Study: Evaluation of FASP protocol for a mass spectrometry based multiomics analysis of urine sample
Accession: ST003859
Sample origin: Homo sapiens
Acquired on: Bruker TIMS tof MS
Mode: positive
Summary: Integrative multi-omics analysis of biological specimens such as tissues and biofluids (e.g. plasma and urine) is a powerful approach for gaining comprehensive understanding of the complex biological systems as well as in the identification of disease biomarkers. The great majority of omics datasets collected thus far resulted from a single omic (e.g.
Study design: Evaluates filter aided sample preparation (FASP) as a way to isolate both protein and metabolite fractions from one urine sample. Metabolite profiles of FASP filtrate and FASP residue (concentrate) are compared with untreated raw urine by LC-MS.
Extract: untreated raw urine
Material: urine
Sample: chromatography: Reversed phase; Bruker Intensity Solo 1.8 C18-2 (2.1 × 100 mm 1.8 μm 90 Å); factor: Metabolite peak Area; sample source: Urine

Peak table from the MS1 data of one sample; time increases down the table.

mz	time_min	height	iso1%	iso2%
152.068	7.07	5.7e3	-	-
362.079	7.07	5.4e3	20	-
412.029	7.07	5.0e3	-	-
591.085	7.07	4.7e3	43	-
164.068	7.07	4.6e3	-	-
349.134	7.07	3.2e3	-	-
183.062	7.07	3.2e3	-	-
329.101	7.07	2.8e3	-	-
459.153	7.07	1.8e3	37	-
381.074	7.08	5.0e3	-	-
280.117	7.08	4.3e3	-	-
328.182	7.08	3.9e3	29	-
452.151	7.08	3.7e3	-	-
281.095	7.08	2.0e3	-	-
401.136	7.08	1.9e3	-	-
476.299	7.08	1.8e3	-	-
251.135	7.09	9.1e3	22	-
283.111	7.09	7.6e3	-	-
394.203	7.09	3.0e3	-	-
241.100	7.09	2.1e3	-	-
309.137	7.10	5.5e3	22	26
62.059	7.10	4.1e3	-	-
297.141	7.10	3.4e3	26	28
85.027	7.10	2.8e3	-	-
241.102	7.10	2.5e3	-	-
330.131	7.10	2.4e3	-	-
449.156	7.10	2.4e3	34	-
422.186	7.10	2.2e3	-	-
213.109	7.11	7.4e3	-	-
320.125	7.11	6.0e3	-	-
371.139	7.11	4.8e3	27	-
301.081	7.11	4.8e3	-	-
470.214	7.11	3.3e3	33	-
277.113	7.11	3.0e3	-	-
323.063	7.11	2.2e3	-	-
393.073	7.11	2.1e3	-	-
259.096	7.11	2.1e3	-	-
342.112	7.11	1.8e3	-	-
255.130	7.11	1.8e3	-	-
457.107	7.12	5.2e3	-	-
516.200	7.12	2.7e3	38	21
616.215	7.12	2.5e3	36	-
330.176	7.12	2.4e3	-	-
214.113	7.12	2.0e3	-	-
355.096	7.12	1.9e3	-	-
251.087	7.12	1.7e3	-	-
326.191	7.12	1.7e3	-	-
148.110	7.13	2.6e3	-	-
241.085	7.13	2.5e3	-	-
284.091	7.13	2.1e3	-	-
460.232	7.14	4.0e3	30	-
465.187	7.14	3.6e3	-	-
261.120	7.14	2.2e3	-	-
348.233	7.14	1.9e3	-	-
359.126	7.14	1.7e3	-	-
379.206	7.15	4.4e3	33	-
192.099	7.15	2.8e3	-	-
233.125	7.15	2.3e3	-	-
175.120	7.16	5.7e3	-	-
191.115	7.16	3.9e3	-	-
195.062	7.16	3.8e3	-	-
371.091	7.16	2.7e3	28	-
514.256	7.16	2.4e3	-	-
296.181	7.16	2.2e3	-	-
318.176	7.16	1.9e3	-	-
197.125	7.17	4.2e3	-	-
255.076	7.17	2.3e3	24	-
427.187	7.18	2.1e3	-	-
149.057	7.18	2.1e3	-	-
259.071	7.18	2.0e3	-	-
419.195	7.18	2.0e3	-	-
373.144	7.19	4.5e3	22	-
637.323	7.19	2.5e3	47	-
461.294	7.19	2.4e3	45	-
550.243	7.19	2.2e3	32	-
202.141	7.19	1.9e3	-	-
165.052	7.19	1.8e3	-	-
197.114	7.20	3.4e3	-	-
372.232	7.20	2.7e3	19	-
425.172	7.20	2.5e3	34	-
490.279	7.20	2.2e3	36	-
303.150	7.20	2.0e3	-	-
429.166	7.20	1.9e3	-	-
403.190	7.21	3.8e3	33	-
227.161	7.21	3.6e3	-	-
209.150	7.21	3.5e3	-	-
340.207	7.21	3.0e3	-	-
294.166	7.21	3.0e3	-	-
324.103	7.21	2.6e3	-	-
237.071	7.21	2.4e3	-	-
277.149	7.21	1.9e3	-	-
137.058	7.21	1.9e3	-	-
193.083	7.22	3.3e3	-	-
145.026	7.22	5.7e3	16	-
468.143	7.22	5.1e3	-	-
380.176	7.22	5.0e3	23	-
89.037	7.22	4.1e3	-	-
369.076	7.22	3.5e3	-	-
306.169	7.22	3.3e3	-	-
258.120	7.22	2.8e3	-	-
117.032	7.22	2.1e3	-	-
62.014	7.22	2.1e3	-	-
260.182	7.23	6.8e3	11	-
63.022	7.23	2.9e3	-	-
183.062	7.23	2.9e3	-	-
520.325	7.23	2.4e3	27	-
61.006	7.23	2.2e3	-	-
183.099	7.24	1.9e3	-	-
215.100	7.24	1.7e3	-	-
388.227	7.25	4.2e3	32	-
207.099	7.25	2.8e3	-	-
357.113	7.25	2.2e3	28	-
181.083	7.25	1.9e3	-	-
182.078	7.26	5.3e3	14	-
327.109	7.26	5.2e3	-	-
259.104	7.26	4.6e3	24	-
241.094	7.26	3.9e3	-	-
204.060	7.26	3.7e3	-	-
175.084	7.26	2.8e3	-	-
218.118	7.26	2.1e3	-	-
302.137	7.27	5.9e3	-	-
285.112	7.27	2.5e3	-	-
462.136	7.27	2.2e3	-	-
354.222	7.28	2.3e3	24	-
220.057	7.29	8.7e3	-	-
211.141	7.29	7.1e3	18	-
298.160	7.29	3.8e3	22	-
374.248	7.29	3.7e3	-	-
107.047	7.29	2.5e3	-	-
269.132	7.29	2.5e3	-	-
195.110	7.30	2.3e3	-	-
342.079	7.30	1.9e3	-	-
504.258	7.30	1.8e3	33	-
129.064	7.31	8.0e3	-	-
158.058	7.31	6.8e3	14	-
629.224	7.31	2.4e3	37	-
427.117	7.31	2.0e3	-	-
287.117	7.31	2.0e3	-	-
385.154	7.31	1.7e3	-	-
147.074	7.32	7.1e3	-	-
79.053	7.32	4.9e3	-	-
226.106	7.32	2.2e3	-	-
496.174	7.34	6.2e3	-	-
170.042	7.34	5.6e3	15	-
431.091	7.35	7.6e3	-	-
283.122	7.35	7.6e3	19	-
366.149	7.35	4.3e3	30	-
244.114	7.35	4.3e3	-	-
84.043	7.35	3.7e3	-	-
333.241	7.35	3.6e3	21	-
348.232	7.35	2.0e3	-	-
294.140	7.35	1.8e3	-	-
243.130	7.35	1.7e3	-	-
403.190	7.36	3.7e3	-	-
236.088	7.36	3.0e3	-	-
330.131	7.36	2.9e3	-	-
203.125	7.36	2.4e3	-	-
393.135	7.37	4.8e3	-	-
229.116	7.37	2.2e3	-	-
199.141	7.37	2.1e3	-	-
647.282	7.37	1.8e3	-	-
444.228	7.37	1.7e3	-	-
362.166	7.38	9.2e3	37	10
350.082	7.38	5.7e3	-	-
360.207	7.38	4.4e3	21	-
209.150	7.38	3.0e3	-	-
167.104	7.38	2.6e3	-	-
149.094	7.38	2.4e3	-	-
384.123	7.38	1.8e3	-	-
239.086	7.39	4.2e3	-	-
395.150	7.39	3.0e3	-	-
149.021	7.39	2.8e3	-	-
441.133	7.40	3.1e3	30	-
121.026	7.40	2.6e3	-	-
283.003	7.40	2.3e3	-	-
405.167	7.40	2.3e3	-	-
328.207	7.41	9.2e3	-	-
209.125	7.41	7.2e3	12	-
353.202	7.41	4.1e3	-	-
181.131	7.41	3.5e3	-	-
338.191	7.41	3.5e3	-	-
265.977	7.41	2.8e3	-	-
295.128	7.41	2.4e3	-	-
556.231	7.41	2.0e3	42	-
371.125	7.41	2.0e3	-	-
285.001	7.41	2.0e3	-	-
163.073	7.41	2.0e3	-	-
327.154	7.42	8.2e3	26	-
267.975	7.42	3.1e3	-	-
453.179	7.42	2.6e3	41	-
336.186	7.42	2.4e3	-	-
252.156	7.42	2.2e3	-	-
351.063	7.42	2.1e3	-	-
539.204	7.42	2.1e3	54	-
561.186	7.43	4.4e3	35	-
228.120	7.43	4.4e3	-	-
227.136	7.43	4.0e3	-	-
195.062	7.43	3.6e3	-	-
345.165	7.43	2.8e3	-	-
361.067	7.43	2.2e3	-	-
